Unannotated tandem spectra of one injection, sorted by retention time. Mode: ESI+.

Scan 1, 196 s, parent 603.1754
[59.063]=26
[195.029]=8
[217.018]=7
[259.065]=63
[272.055]=28
[323.277]=100
[409.328]=9
[439.200]=21
[543.333]=20
[545.125]=7
[545.392]=7
[585.480]=31
[603.167]=15
[603.183]=22

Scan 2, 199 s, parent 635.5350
[59.063]=14
[184.073]=1
[195.038]=1
[329.246]=7
[337.213]=3
[351.178]=2
[351.311]=1
[355.213]=16
[373.234]=4
[517.242]=5
[517.268]=2
[575.303]=4
[599.461]=2
[635.528]=100

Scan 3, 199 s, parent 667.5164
[195.035]=1
[309.210]=19
[323.225]=37
[324.236]=2
[327.215]=2
[327.233]=1
[341.234]=9
[383.253]=7
[401.257]=2
[473.343]=3
[473.359]=3
[607.496]=31
[625.513]=3
[667.514]=100

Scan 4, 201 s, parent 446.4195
[59.063]=24
[155.105]=20
[245.227]=37
[253.257]=13
[263.239]=23
[281.247]=100
[299.257]=34
[309.217]=50
[327.224]=27
[405.223]=17
[411.376]=70
[428.366]=16
[429.390]=92
[446.426]=34

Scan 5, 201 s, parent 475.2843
[83.087]=2
[148.996]=8
[195.039]=4
[251.043]=10
[281.178]=3
[307.100]=6
[327.292]=7
[363.167]=6
[363.189]=6
[419.230]=3
[429.410]=2
[457.394]=4
[475.279]=100

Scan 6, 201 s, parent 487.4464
[59.063]=31
[293.209]=14
[307.247]=69
[323.235]=26
[325.252]=28
[329.240]=17
[367.278]=49
[383.288]=16
[427.004]=42
[427.282]=19
[427.328]=47
[427.353]=17
[445.239]=13
[487.449]=100

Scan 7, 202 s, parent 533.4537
[59.063]=8
[135.115]=2
[195.044]=2
[279.237]=5
[293.242]=2
[310.215]=3
[339.245]=2
[339.280]=2
[497.422]=6
[497.443]=2
[515.443]=15
[516.271]=3
[516.413]=3
[533.456]=100

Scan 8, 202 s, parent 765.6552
[195.037]=5
[327.227]=2
[367.282]=33
[421.315]=2
[421.333]=5
[421.363]=100
[571.439]=14
[580.535]=3
[624.504]=2
[667.499]=2
[705.456]=27
[706.449]=2
[747.501]=2
[765.648]=16

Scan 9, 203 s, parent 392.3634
[59.063]=100
[149.023]=22
[150.027]=21
[167.037]=14
[168.032]=3
[204.193]=10
[234.205]=27
[271.935]=7
[280.161]=5
[351.298]=9
[351.313]=29
[360.104]=6
[375.308]=14
[392.365]=54

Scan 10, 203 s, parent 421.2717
[59.064]=3
[113.000]=29
[169.026]=100
[195.036]=5
[253.261]=6
[256.961]=6
[256.999]=6
[314.009]=4
[321.143]=11
[326.041]=6
[338.954]=4
[376.252]=8
[380.243]=4
[421.267]=82

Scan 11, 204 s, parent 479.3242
[59.063]=46
[112.087]=2
[140.066]=1
[176.068]=2
[195.036]=5
[314.979]=3
[323.219]=2
[441.212]=1
[443.340]=2
[443.366]=2
[443.379]=10
[461.371]=16
[461.404]=2
[479.322]=100

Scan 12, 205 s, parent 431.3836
[116.969]=15
[134.979]=5
[161.035]=5
[195.035]=68
[198.186]=4
[211.167]=5
[225.004]=3
[227.159]=5
[228.195]=7
[237.082]=84
[244.191]=13
[244.253]=6
[414.236]=3
[431.383]=100

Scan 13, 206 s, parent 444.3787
[59.063]=83
[310.214]=1
[324.230]=4
[384.250]=1
[427.310]=1
[444.379]=100

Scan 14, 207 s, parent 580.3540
[116.969]=7
[195.036]=100
[405.365]=2
[511.225]=2
[527.424]=4
[544.461]=4
[545.464]=2
[545.485]=2
[561.482]=1
[562.189]=2
[562.475]=7
[562.495]=10
[563.463]=3
[580.351]=18

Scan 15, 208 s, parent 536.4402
[59.063]=7
[140.071]=5
[164.069]=3
[176.069]=2
[281.051]=4
[341.012]=2
[424.354]=2
[442.365]=10
[460.377]=27
[478.386]=100
[519.136]=2
[519.396]=2
[519.436]=2
[536.438]=94

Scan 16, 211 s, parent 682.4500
[59.063]=6
[59.073]=2
[119.085]=2
[353.189]=17
[525.217]=3
[581.284]=16
[619.417]=4
[637.342]=100
[665.364]=1
[665.460]=2
[673.970]=2
[680.289]=1
[682.450]=84

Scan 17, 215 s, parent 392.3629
[57.072]=3
[59.063]=61
[71.085]=4
[113.059]=4
[121.030]=3
[149.023]=100
[150.027]=44
[167.035]=16
[168.037]=6
[256.263]=5
[271.939]=4
[279.156]=3
[280.163]=8
[392.362]=28

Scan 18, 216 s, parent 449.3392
[58.893]=2
[59.063]=100
[69.074]=2
[95.081]=2
[100.110]=2
[104.988]=2
[116.969]=2
[153.128]=5
[195.032]=1
[255.005]=5
[279.232]=22
[449.337]=100

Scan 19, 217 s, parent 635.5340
[59.062]=14
[195.035]=2
[337.202]=1
[355.212]=15
[373.229]=3
[575.403]=2
[618.426]=1
[635.528]=100

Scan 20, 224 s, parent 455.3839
[59.063]=100
[232.974]=8
[261.107]=6
[335.055]=5
[374.990]=17
[381.190]=8
[394.987]=8
[397.320]=50
[402.349]=11
[414.267]=38
[420.353]=21
[420.388]=30
[437.215]=6
[437.398]=6

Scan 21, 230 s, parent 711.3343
[59.063]=15
[100.110]=1
[591.440]=7
[651.150]=9
[711.330]=100

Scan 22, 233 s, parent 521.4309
[59.063]=40
[184.074]=7
[185.071]=10
[195.035]=25
[391.360]=7
[436.374]=12
[461.308]=13
[461.369]=6
[486.394]=7
[503.414]=11
[504.285]=5
[504.322]=6
[504.428]=5
[521.424]=100

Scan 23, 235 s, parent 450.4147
[59.062]=22
[60.065]=2
[89.061]=6
[133.086]=6
[151.097]=18
[329.305]=4
[341.052]=3
[347.316]=100
[387.363]=3
[397.351]=3
[415.355]=40
[418.329]=3
[433.210]=6
[433.383]=39

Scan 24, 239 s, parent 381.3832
[172.941]=16
[173.095]=6
[195.033]=9
[195.128]=8
[216.930]=8
[239.002]=13
[259.003]=9
[260.956]=20
[307.264]=20
[319.312]=8
[320.997]=21
[336.326]=26
[364.315]=5
[381.383]=100

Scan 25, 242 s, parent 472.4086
[59.063]=28
[163.151]=16
[181.160]=8
[303.301]=12
[311.286]=8
[373.378]=17
[391.388]=47
[409.404]=100
[413.268]=37
[437.390]=50
[437.408]=11
[454.338]=13
[455.403]=25
[472.413]=52

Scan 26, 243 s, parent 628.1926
[207.033]=5
[223.062]=22
[241.072]=4
[266.999]=20
[281.052]=17
[297.085]=9
[341.016]=19
[355.069]=82
[371.101]=100
[429.090]=11
[445.120]=32
[593.156]=6
[611.170]=4
[628.190]=50

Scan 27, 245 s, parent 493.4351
[59.064]=40
[238.997]=7
[307.095]=6
[308.112]=11
[348.971]=5
[364.165]=33
[364.182]=14
[374.273]=20
[405.340]=20
[415.312]=8
[420.242]=50
[434.273]=20
[476.299]=71
[493.430]=100

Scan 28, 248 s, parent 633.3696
[116.968]=8
[184.073]=16
[195.035]=100
[299.139]=6
[335.194]=3
[498.147]=7
[571.158]=4
[571.177]=6
[573.337]=4
[573.424]=4
[597.404]=15
[601.474]=3
[616.182]=5
[633.368]=28

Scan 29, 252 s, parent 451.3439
[59.063]=93
[60.065]=14
[149.028]=2
[167.033]=7
[195.031]=5
[214.948]=6
[232.981]=4
[330.912]=2
[390.972]=10
[434.157]=11
[434.197]=3
[434.334]=26
[434.365]=3
[451.347]=100

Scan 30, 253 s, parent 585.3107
[116.968]=8
[195.035]=100
[371.234]=2
[465.373]=2
[568.454]=2
[585.311]=18

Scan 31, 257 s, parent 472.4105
[59.063]=55
[191.181]=8
[195.039]=10
[351.261]=6
[352.255]=6
[391.386]=5
[391.405]=5
[409.414]=39
[413.267]=30
[413.284]=9
[414.277]=5
[437.414]=6
[455.403]=14
[472.411]=100

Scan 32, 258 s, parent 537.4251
[59.063]=22
[195.037]=3
[281.041]=1
[282.052]=1
[337.210]=1
[375.287]=1
[477.321]=2
[479.200]=1
[479.374]=1
[504.099]=1
[519.462]=1
[537.425]=100

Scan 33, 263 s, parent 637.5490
[59.063]=16
[184.074]=1
[337.025]=1
[443.250]=1
[469.115]=1
[525.181]=5
[577.426]=1
[579.438]=2
[581.239]=16
[601.447]=3
[619.453]=1
[620.296]=1
[635.503]=1
[637.550]=100

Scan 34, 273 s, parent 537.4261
[59.062]=16
[59.072]=2
[148.064]=1
[195.035]=8
[200.043]=6
[238.999]=7
[281.044]=3
[282.052]=8
[342.013]=7
[376.303]=1
[477.251]=3
[504.109]=11
[520.416]=1
[537.419]=100

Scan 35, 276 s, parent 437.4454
[55.057]=2
[83.088]=7
[100.113]=100
[256.966]=3
[353.255]=3
[367.263]=2
[375.287]=2
[376.286]=5
[377.292]=43
[395.304]=9
[419.329]=2
[419.387]=2
[420.315]=2
[437.449]=33

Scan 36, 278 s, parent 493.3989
[59.063]=92
[156.109]=10
[239.001]=28
[252.052]=8
[307.103]=21
[364.173]=5
[419.233]=16
[420.224]=5
[440.304]=17
[476.295]=11
[476.311]=44
[493.405]=100

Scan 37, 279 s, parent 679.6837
[338.343]=13
[338.363]=6
[339.343]=29
[340.347]=100
[341.098]=27
[341.350]=48
[342.097]=18
[342.114]=6
[342.345]=9
[342.357]=6
[342.369]=10
[347.724]=17

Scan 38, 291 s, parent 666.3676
[223.051]=1
[271.207]=1
[279.113]=2
[335.178]=2
[433.154]=3
[453.123]=3
[509.184]=12
[565.247]=9
[621.309]=98
[664.239]=1
[666.366]=100

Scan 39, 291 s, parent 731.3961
[96.070]=1
[111.093]=72
[184.074]=12
[643.296]=9
[714.518]=7
[731.393]=100

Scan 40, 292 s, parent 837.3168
[217.019]=19
[217.099]=5
[621.310]=2
[643.287]=100
[719.278]=3
[777.319]=1
[837.317]=78

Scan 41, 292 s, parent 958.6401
[271.204]=1
[335.178]=2
[338.343]=2
[453.119]=1
[509.182]=9
[565.245]=11
[621.308]=100
[958.640]=45

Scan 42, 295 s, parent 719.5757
[125.000]=1
[184.073]=41
[463.329]=1
[465.345]=1
[659.257]=1
[661.525]=1
[701.559]=4
[719.567]=100

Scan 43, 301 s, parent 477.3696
[59.063]=100
[195.036]=6
[239.135]=10
[279.111]=8
[335.174]=7
[335.190]=5
[361.102]=15
[416.948]=4
[417.158]=23
[445.355]=5
[445.370]=5
[459.390]=3
[460.313]=3
[477.365]=75

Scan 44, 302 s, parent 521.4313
[59.063]=30
[89.072]=1
[116.968]=1
[147.019]=1
[165.034]=1
[184.073]=1
[195.038]=3
[297.135]=1
[305.033]=1
[361.095]=3
[408.251]=1
[417.158]=11
[428.372]=1
[521.430]=100

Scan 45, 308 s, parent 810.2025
[184.073]=4
[557.165]=5
[616.177]=100
[810.206]=90

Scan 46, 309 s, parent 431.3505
[59.066]=1
[83.087]=3
[116.968]=17
[134.980]=5
[152.985]=1
[167.071]=10
[177.087]=2
[189.101]=3
[195.036]=60
[237.083]=100
[385.345]=2
[413.337]=2
[414.228]=2
[431.352]=78

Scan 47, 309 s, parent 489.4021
[59.064]=16
[167.066]=2
[195.036]=12
[237.081]=18
[237.098]=4
[295.142]=4
[429.381]=5
[431.345]=17
[431.366]=7
[447.366]=7
[489.405]=100

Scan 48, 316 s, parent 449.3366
[59.064]=100
[255.014]=23
[346.942]=4
[449.332]=19

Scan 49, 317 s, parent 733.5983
[184.074]=39
[657.558]=1
[675.541]=100

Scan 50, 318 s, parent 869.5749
[184.074]=21
[657.522]=2
[675.541]=100
[697.533]=3
[749.437]=1
[811.179]=1
[869.566]=21

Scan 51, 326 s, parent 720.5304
[184.073]=5
[185.078]=1
[262.253]=1
[280.264]=1
[346.015]=1
[370.248]=1
[461.792]=3
[500.482]=8
[518.494]=7
[621.341]=21
[636.418]=1
[680.441]=2
[690.989]=6
[720.533]=100

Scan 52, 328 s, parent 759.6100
[184.073]=35
[185.075]=2
[701.555]=100

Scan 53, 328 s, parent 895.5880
[184.072]=18
[699.308]=1
[701.558]=100
[723.537]=2
[895.587]=20

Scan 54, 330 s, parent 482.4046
[89.061]=9
[133.084]=10
[177.111]=6
[281.047]=3
[282.055]=3
[283.045]=4
[283.176]=69
[340.356]=2
[447.416]=3
[447.439]=4
[465.375]=21
[465.397]=5
[465.416]=4
[482.404]=100

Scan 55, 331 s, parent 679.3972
[59.062]=37
[125.002]=3
[184.073]=100
[185.074]=21
[186.076]=8
[340.355]=4
[621.346]=21
[677.172]=4

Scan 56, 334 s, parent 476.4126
[133.088]=4
[161.095]=2
[165.054]=1
[167.070]=13
[207.103]=8
[221.114]=2
[231.136]=1
[375.285]=3
[385.351]=3
[429.989]=2
[431.350]=100
[441.391]=3
[459.269]=12
[476.415]=12

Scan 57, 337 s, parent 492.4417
[59.067]=9
[165.096]=4
[251.046]=46
[307.113]=40
[363.160]=20
[363.176]=28
[363.194]=6
[419.230]=20
[429.367]=76
[447.341]=13
[475.284]=46
[475.301]=18
[475.330]=6
[492.440]=100

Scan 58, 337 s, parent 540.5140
[59.063]=36
[89.062]=34
[133.086]=39
[177.112]=19
[195.029]=11
[195.038]=11
[327.201]=100
[346.324]=5
[372.973]=5
[522.259]=6
[523.422]=24

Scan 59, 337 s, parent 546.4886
[59.060]=3
[83.087]=3
[100.114]=69
[195.035]=5
[427.009]=20
[449.381]=3
[449.403]=10
[528.350]=3
[546.487]=100

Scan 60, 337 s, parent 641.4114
[116.971]=4
[134.976]=2
[195.035]=100
[253.087]=8
[353.044]=1
[371.054]=25
[389.056]=2
[389.075]=2
[565.078]=15
[583.089]=4
[624.303]=6
[641.414]=16

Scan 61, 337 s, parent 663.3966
[195.038]=6
[217.019]=100
[469.330]=29
[469.353]=26
[469.374]=6
[469.385]=6
[522.447]=12
[551.314]=4
[663.390]=84

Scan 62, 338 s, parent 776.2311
[184.073]=42
[185.077]=9
[223.062]=8
[281.048]=26
[341.018]=22
[355.071]=59
[371.099]=37
[415.037]=6
[429.084]=23
[445.121]=34
[503.104]=21
[519.136]=6
[741.195]=22
[776.229]=100

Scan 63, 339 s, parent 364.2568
[86.098]=3
[118.920]=3
[136.934]=2
[162.945]=32
[166.067]=5
[180.959]=19
[184.073]=14
[239.138]=2
[240.030]=4
[250.246]=9
[250.256]=14
[355.243]=9
[355.261]=24
[364.260]=100

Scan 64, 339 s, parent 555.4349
[59.062]=17
[356.059]=6
[372.092]=7
[391.012]=3
[555.438]=100

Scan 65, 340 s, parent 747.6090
[184.073]=52
[430.357]=1
[689.556]=100
[729.585]=4
[747.601]=59

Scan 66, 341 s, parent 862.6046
[184.072]=11
[777.518]=6
[802.540]=3
[804.552]=100
[845.582]=2
[862.596]=21

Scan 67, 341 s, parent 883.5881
[100.112]=2
[184.072]=19
[671.552]=1
[689.491]=2
[689.559]=100
[689.625]=2
[776.523]=2
[824.588]=3
[825.595]=3

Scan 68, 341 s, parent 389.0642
[116.968]=27
[134.978]=4
[152.990]=2
[195.036]=100
[329.006]=2
[371.056]=18
[389.065]=4

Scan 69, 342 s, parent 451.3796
[151.075]=23
[163.076]=13
[165.091]=20
[177.089]=31
[179.106]=15
[191.107]=12
[265.178]=19
[279.199]=12
[335.259]=11
[355.295]=19
[373.311]=16
[391.326]=18
[409.330]=63
[451.381]=100

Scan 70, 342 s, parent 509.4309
[57.073]=1
[59.062]=52
[151.073]=18
[165.087]=12
[262.244]=5
[262.262]=8
[263.267]=16
[321.235]=12
[391.339]=10
[433.365]=3
[451.380]=34
[491.464]=21
[509.438]=100

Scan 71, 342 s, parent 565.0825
[116.969]=3
[159.014]=1
[195.036]=23
[268.949]=3
[294.996]=2
[310.999]=6
[329.008]=14
[353.045]=3
[370.988]=1
[371.054]=100
[565.083]=7

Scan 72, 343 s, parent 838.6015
[184.073]=12
[219.175]=5
[570.463]=2
[577.529]=2
[578.524]=4
[580.542]=2
[694.448]=3
[753.525]=15
[756.562]=1
[780.552]=100

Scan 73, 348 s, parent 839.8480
[184.072]=11
[185.077]=4
[571.477]=5
[579.533]=18
[654.552]=3
[754.521]=3
[780.549]=10
[781.556]=100
[781.634]=2
[822.563]=6

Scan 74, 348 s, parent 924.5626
[184.073]=10
[728.222]=1
[730.535]=100
[752.523]=1
[806.517]=1
[826.549]=1
[924.564]=26

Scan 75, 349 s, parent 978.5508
[116.966]=4
[195.037]=100
[784.544]=7
[784.607]=3
[808.501]=1
[916.494]=2
[978.548]=62

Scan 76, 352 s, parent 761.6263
[184.073]=49
[185.075]=4
[186.080]=2
[685.563]=3
[703.573]=100

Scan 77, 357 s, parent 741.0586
[184.073]=45
[542.483]=14
[542.502]=4
[558.464]=4
[595.459]=4
[595.490]=4
[666.485]=55
[682.454]=21
[703.573]=58
[719.453]=8
[725.557]=100
[725.588]=2
[726.557]=6
[741.059]=15

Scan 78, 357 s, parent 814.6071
[184.073]=13
[629.537]=5
[756.552]=100
[814.603]=20

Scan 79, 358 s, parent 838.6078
[184.073]=12
[780.553]=100
[838.606]=15

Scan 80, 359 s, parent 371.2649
[104.108]=2
[116.967]=5
[118.920]=3
[136.931]=3
[162.948]=18
[180.960]=4
[195.036]=8
[222.021]=6
[239.142]=4
[240.029]=3
[264.271]=14
[268.264]=6
[362.260]=32
[371.266]=100

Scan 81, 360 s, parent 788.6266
[125.001]=1
[184.073]=23
[601.616]=1
[603.535]=15
[647.505]=8
[730.532]=18
[770.621]=1
[780.546]=2
[786.072]=1
[788.624]=100

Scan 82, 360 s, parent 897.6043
[184.073]=19
[703.573]=100
[897.601]=18

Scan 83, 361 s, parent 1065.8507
[184.073]=14
[542.489]=5
[666.472]=13
[703.576]=100
[704.560]=2
[704.596]=2
[725.557]=71
[726.557]=2
[783.579]=1
[1065.851]=30

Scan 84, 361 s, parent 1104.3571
[184.072]=17
[542.494]=5
[666.480]=17
[667.485]=6
[703.576]=88
[704.573]=4
[704.611]=3
[725.554]=100
[726.564]=14
[727.571]=7
[778.542]=4
[780.543]=11
[802.526]=13
[802.552]=7

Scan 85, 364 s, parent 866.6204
[184.074]=9
[185.077]=2
[807.569]=12
[808.572]=100
[866.625]=18

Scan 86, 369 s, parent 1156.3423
[666.481]=5
[692.488]=4
[725.553]=43
[726.547]=9
[726.576]=6
[728.539]=5
[751.568]=17
[751.594]=3
[752.578]=13
[778.522]=8
[778.546]=4
[804.550]=37
[805.552]=17
[1156.326]=100

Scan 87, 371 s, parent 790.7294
[184.073]=26
[369.352]=77
[404.388]=26
[605.541]=2
[607.469]=7
[649.520]=20
[731.457]=7
[732.553]=100
[756.548]=3
[757.561]=2
[780.562]=4
[781.564]=2
[782.564]=11
[783.579]=3

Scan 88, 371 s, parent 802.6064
[184.073]=16
[219.174]=3
[220.178]=1
[597.488]=1
[619.467]=11
[743.460]=12
[744.552]=100
[780.551]=1
[782.570]=1

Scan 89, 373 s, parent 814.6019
[184.074]=15
[629.548]=22
[673.519]=1
[756.552]=100
[806.566]=3

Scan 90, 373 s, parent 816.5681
[184.074]=20
[631.553]=8
[633.484]=7
[757.475]=8
[757.553]=4
[758.561]=69
[782.568]=5
[783.573]=4
[804.545]=7
[806.566]=11
[807.570]=20
[808.577]=20
[809.587]=9
[816.560]=100

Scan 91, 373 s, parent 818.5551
[184.074]=18
[635.483]=2
[645.474]=1
[645.511]=1
[646.487]=4
[760.578]=10
[769.457]=2
[770.469]=3
[771.484]=2
[806.535]=2
[806.570]=12
[807.576]=19
[808.576]=11
[818.563]=100

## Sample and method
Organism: Homo sapiens
Study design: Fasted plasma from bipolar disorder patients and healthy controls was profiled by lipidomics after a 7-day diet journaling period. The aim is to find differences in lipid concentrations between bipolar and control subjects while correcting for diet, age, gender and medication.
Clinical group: bipolar disorder (type I)
Material: fasted plasma
Method: positive mode QTOF
Title: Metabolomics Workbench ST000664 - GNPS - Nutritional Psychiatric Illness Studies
